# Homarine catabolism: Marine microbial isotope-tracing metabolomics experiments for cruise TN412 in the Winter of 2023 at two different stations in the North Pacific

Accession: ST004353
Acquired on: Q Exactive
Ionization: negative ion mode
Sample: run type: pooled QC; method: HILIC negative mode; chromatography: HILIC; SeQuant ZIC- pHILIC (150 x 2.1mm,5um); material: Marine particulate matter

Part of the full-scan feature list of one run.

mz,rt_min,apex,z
284.268,8.04,5.8e4,-
178.071,8.05,2.7e5,-
112.998,8.05,8.4e4,-
93.033,8.07,2.4e5,-
214.081,8.07,1.5e5,-
68.024,8.07,6.1e4,-
96.032,8.07,5.0e4,-
168.077,8.07,4.8e4,-
239.140,8.07,4.6e4,-
61.037,8.08,5.0e4,-
109.051,8.10,9.1e4,-
126.066,8.10,8.5e4,-
141.066,8.10,7.9e4,-
80.024,8.10,6.9e4,-
129.091,8.10,5.7e4,-
122.967,8.11,5.5e5,-
179.057,8.11,1.7e5,-
201.089,8.11,1.0e5,-
135.019,8.11,7.9e4,-
151.070,8.11,7.5e4,-
116.034,8.11,7.1e4,-
197.083,8.11,6.3e4,-
219.088,8.11,6.1e4,-
164.065,8.11,6.1e4,-
203.057,8.11,5.9e4,-
215.105,8.11,5.5e4,-
87.019,8.11,4.8e4,-
117.020,8.13,1.2e5,-
148.062,8.13,1.2e5,-
147.030,8.13,1.1e5,-
243.100,8.13,9.7e4,-
189.089,8.13,8.0e4,-
123.030,8.13,8.0e4,-
76.990,8.13,7.6e4,-
217.084,8.13,7.4e4,-
185.046,8.13,7.0e4,-
218.068,8.13,7.0e4,-
179.093,8.13,6.9e4,-
158.054,8.13,6.3e4,-
215.093,8.13,5.9e4,-
240.089,8.13,5.6e4,-
129.045,8.13,5.3e4,-
195.067,8.13,4.8e4,-
79.956,8.14,2.4e5,-
103.029,8.14,6.4e4,-
232.084,8.14,5.4e4,-
129.031,8.16,6.0e4,-
131.060,8.16,5.4e4,-
78.966,8.16,5.2e4,-
141.030,8.16,4.8e4,-
146.972,8.17,9.6e4,-
144.957,8.17,9.5e4,-
150.016,8.17,9.1e4,-
125.990,8.19,8.4e4,-
100.998,8.19,7.0e4,-
106.980,8.21,1.5e5,-
252.938,8.21,5.4e4,-
292.931,8.21,5.1e4,-
126.986,8.22,3.8e5,-
61.036,8.22,9.1e4,-
162.041,8.24,1.4e5,-
119.035,8.24,8.1e4,-
61.004,8.27,6.9e4,-
184.007,8.31,7.5e4,-
61.001,8.33,4.7e5,-
139.016,8.33,2.5e5,-
61.037,8.33,6.0e4,-
170.047,8.35,6.4e4,-
122.975,8.35,6.3e4,-
137.082,8.35,5.1e4,-
93.028,8.36,1.0e5,-
61.027,8.36,8.1e4,-
219.088,8.36,6.8e4,-
141.030,8.36,6.6e4,-
64.005,8.36,5.9e4,-
66.017,8.36,5.8e4,-
180.041,8.36,5.8e4,-
134.044,8.36,4.7e4,-
200.094,8.38,2.5e5,-
179.057,8.38,1.6e5,-
215.105,8.38,9.2e4,-
115.050,8.38,8.7e4,-
257.116,8.38,8.6e4,-
139.062,8.38,8.4e4,-
207.088,8.38,8.0e4,-
223.073,8.38,7.9e4,-
188.082,8.38,7.5e4,-
214.109,8.38,7.2e4,-
176.094,8.38,7.1e4,-
215.094,8.38,7.1e4,-
192.089,8.38,6.8e4,-
80.024,8.38,6.6e4,-
226.073,8.38,6.4e4,-
187.098,8.38,5.9e4,-
220.084,8.38,5.2e4,-
155.045,8.38,5.1e4,-
148.070,8.38,5.0e4,-
163.070,8.38,4.9e4,-
96.959,8.39,1.8e5,-
84.019,8.39,1.7e5,-
267.074,8.39,1.7e5,-
109.005,8.39,5.6e4,-
160.062,8.41,2.0e5,-
116.034,8.41,9.4e4,-
186.965,8.41,6.8e4,-
212.018,8.41,5.9e4,-
63.999,8.43,8.4e4,-
241.084,8.43,7.2e4,-
129.091,8.43,6.6e4,-
93.019,8.43,6.2e4,-
96.019,8.43,5.9e4,-
151.039,8.44,5.6e4,-
185.046,8.44,5.4e4,-
76.969,8.46,4.9e5,-
170.996,8.46,8.6e4,-
107.037,8.47,1.4e5,-
126.019,8.47,5.6e4,-
212.236,8.47,5.4e4,-
179.093,8.47,5.2e4,-
182.047,8.47,4.9e4,-
211.911,8.49,5.4e4,-
203.082,8.50,6.4e4,-
61.006,8.50,5.1e4,-
155.035,8.55,1.2e5,-
103.039,8.55,4.9e4,-
80.024,8.55,4.9e4,-
100.998,8.56,8.9e4,-
64.005,8.56,6.3e4,-
126.030,8.59,6.3e4,-
129.045,8.62,5.6e4,-
235.121,8.62,4.9e4,-
117.020,8.64,1.2e5,-
96.019,8.65,5.5e4,-
73.016,8.67,1.7e5,-
82.048,8.67,5.3e4,-
107.060,8.67,5.0e4,-
312.012,8.67,4.7e4,-
135.038,8.69,7.1e4,-
218.068,8.69,7.0e4,-
154.947,8.69,5.8e4,-
68.024,8.69,5.4e4,-
61.017,8.70,3.6e5,-
121.029,8.70,5.4e4,-
220.084,8.70,5.1e4,-
126.066,8.72,6.2e4,-
219.088,8.72,4.9e4,-
77.968,8.72,4.8e4,-
129.030,8.73,5.8e4,-
85.003,8.75,6.4e4,-
134.059,8.76,9.0e4,-
158.054,8.76,8.7e4,-
218.104,8.76,7.9e4,-
215.105,8.76,6.0e4,-
206.068,8.76,5.3e4,-
124.014,8.76,5.2e4,-
154.061,8.78,7.5e4,-
83.043,8.78,5.7e4,-
168.077,8.78,4.9e4,-
167.057,8.79,1.5e5,-
180.052,8.79,8.0e4,-
215.009,8.79,7.6e4,-
418.867,8.79,4.7e4,-
96.044,8.81,6.3e4,-
137.035,8.82,2.1e5,-
116.927,8.82,1.3e5,-
214.082,8.82,1.2e5,-
226.073,8.82,7.1e4,-
242.078,8.82,6.9e4,-
187.081,8.82,6.4e4,-
122.054,8.82,6.3e4,-
149.035,8.82,6.0e4,-
69.016,8.82,5.5e4,-
126.019,8.82,5.3e4,-
220.084,8.82,5.2e4,-
187.098,8.82,5.1e4,-
76.969,8.85,5.0e5,-
132.019,8.85,8.4e4,-
126.030,8.85,6.9e4,-
129.091,8.87,6.6e4,-
155.045,8.87,6.5e4,-
197.083,8.87,5.9e4,-
96.959,8.88,1.6e5,-
246.930,8.88,1.4e5,-
257.116,8.88,5.0e4,-
234.099,8.88,4.7e4,-
178.073,8.90,6.9e4,-
135.970,8.90,5.8e4,-
164.057,8.91,6.5e4,-
121.028,8.91,6.3e4,-
94.040,8.93,1.5e5,-
117.020,8.93,1.5e5,-
126.030,8.93,7.0e4,-
83.032,8.93,6.0e4,-
240.089,8.93,6.0e4,-
144.019,8.93,5.5e4,-
96.959,8.94,2.7e5,-
140.965,8.94,2.2e5,-
180.958,8.94,2.1e5,-
179.057,8.94,1.6e5,-
156.942,8.94,1.5e5,-
